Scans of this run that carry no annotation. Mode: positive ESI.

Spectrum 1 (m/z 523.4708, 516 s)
173.0807	2
176.0688	3
195.1030	2
197.0770	2
209.0805	3
237.1098	3
393.2232	3
520.2652	13
521.2769	4
521.3129	2
523.4715	100

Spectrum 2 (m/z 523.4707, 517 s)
176.0661	3
193.0828	2
203.0583	2
337.1099	2
337.2011	2
437.2122	2
520.2676	11
521.1854	2
521.2640	5
523.4705	100

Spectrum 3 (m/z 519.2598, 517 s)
89.0597	4
104.9928	5
107.9650	5
123.0416	4
151.0990	4
163.0296	3
176.0667	4
179.0686	4
195.0986	6
237.1078	8
283.1171	4
295.1566	3
329.1756	3
347.1809	3
347.2560	3
516.3983	5
517.3777	18
519.2621	100

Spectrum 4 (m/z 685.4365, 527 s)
683.5825	1
685.4368	100

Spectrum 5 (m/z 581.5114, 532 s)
123.0417	4
177.0918	2
209.0809	3
253.1092	2
325.1660	3
327.2343	3
351.2054	3
537.9456	2
579.3458	4
579.4922	9
579.9269	4
581.5123	100

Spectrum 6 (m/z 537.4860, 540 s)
104.9914	1
107.9697	2
123.0431	1
179.0667	2
196.9915	3
205.0850	1
279.0113	2
282.2809	11
283.2827	5
299.3111	5
301.1669	1
321.1307	2
393.1892	1
437.8623	2
535.3625	2
537.4848	100

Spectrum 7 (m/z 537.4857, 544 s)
104.9941	2
107.9659	3
123.0391	4
158.9727	2
176.0685	3
179.0702	2
181.0834	2
221.1147	3
235.0549	2
281.2942	3
282.2780	10
299.3061	2
355.2845	2
535.3191	3
537.4855	100

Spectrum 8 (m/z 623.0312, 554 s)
107.9659	9
162.9100	5
184.8877	5
284.8129	5
289.9445	6
291.9396	6
331.9501	8
351.9575	6
373.9641	5
393.9718	12
395.9656	7
413.9723	8
415.9713	9
455.9862	16
457.9836	5
475.9919	16
477.9905	38
540.0040	86
541.0073	7
558.0170	32
559.0168	5
623.0314	100

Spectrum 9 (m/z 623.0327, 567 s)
289.9403	5
331.9542	8
351.9602	6
353.9544	4
373.9680	4
393.9696	13
413.9739	12
415.9705	11
455.9867	15
457.9824	4
475.9950	20
477.9885	28
478.9904	4
540.0054	80
541.0068	6
558.0179	27
559.0203	4
623.0318	100

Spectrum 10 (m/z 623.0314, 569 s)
289.9442	4
331.9523	8
351.9595	4
353.9570	4
393.9700	15
413.9772	10
415.9720	10
455.9869	15
457.9840	5
475.9929	17
477.9896	29
540.0061	76
541.0094	9
558.0147	26
623.0328	100

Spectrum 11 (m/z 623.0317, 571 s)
289.9440	4
331.9548	7
351.9630	4
393.9705	15
413.9768	9
415.9713	11
455.9859	13
457.9838	5
475.9949	18
477.9911	29
540.0059	83
541.0090	8
558.0165	25
623.0323	100

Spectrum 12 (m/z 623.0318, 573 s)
289.9435	6
331.9524	9
351.9602	6
393.9714	15
413.9759	10
415.9723	13
455.9886	12
475.9932	18
477.9901	30
540.0061	78
541.0079	8
558.0164	29
623.0317	100

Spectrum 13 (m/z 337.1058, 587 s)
71.9283	4
101.9498	25
110.0734	4
119.9600	24
134.9546	11
137.9713	13
151.9396	4
152.9684	9
155.9809	9
178.9434	5
179.9656	34
181.9578	7
182.9505	8
196.9610	9
197.9744	55
198.9885	6
199.9709	4
215.9855	100
217.9814	7
258.9910	7
275.9852	5
337.1073	8

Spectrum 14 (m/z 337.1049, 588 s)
89.9405	6
101.9505	62
110.0698	8
119.9611	32
134.9552	6
137.9698	8
152.9678	19
155.9825	19
178.9488	9
179.9631	29
196.9164	8
196.9575	13
197.9739	69
199.9866	7
201.0188	6
215.0092	6
215.9855	100
216.9908	16
257.9811	7
258.9837	10
276.9979	6
337.1042	6

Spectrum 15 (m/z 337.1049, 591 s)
70.0670	5
101.9491	30
110.0709	11
119.9636	13
137.9730	8
150.9501	10
152.9644	16
155.9810	8
178.9512	5
179.9633	28
191.9983	6
196.9235	9
196.9563	10
197.9747	76
198.9820	9
215.9848	100
216.9883	6
217.9808	10
231.1176	5
257.9794	8
276.9945	8
337.1053	11

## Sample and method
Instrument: impact HD
Study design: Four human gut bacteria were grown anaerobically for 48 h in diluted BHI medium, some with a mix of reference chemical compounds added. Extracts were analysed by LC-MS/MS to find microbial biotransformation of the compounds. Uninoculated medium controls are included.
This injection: run type: blank
Study: Human Gut Bacteria Pilot Biotransformation 48h
Tags: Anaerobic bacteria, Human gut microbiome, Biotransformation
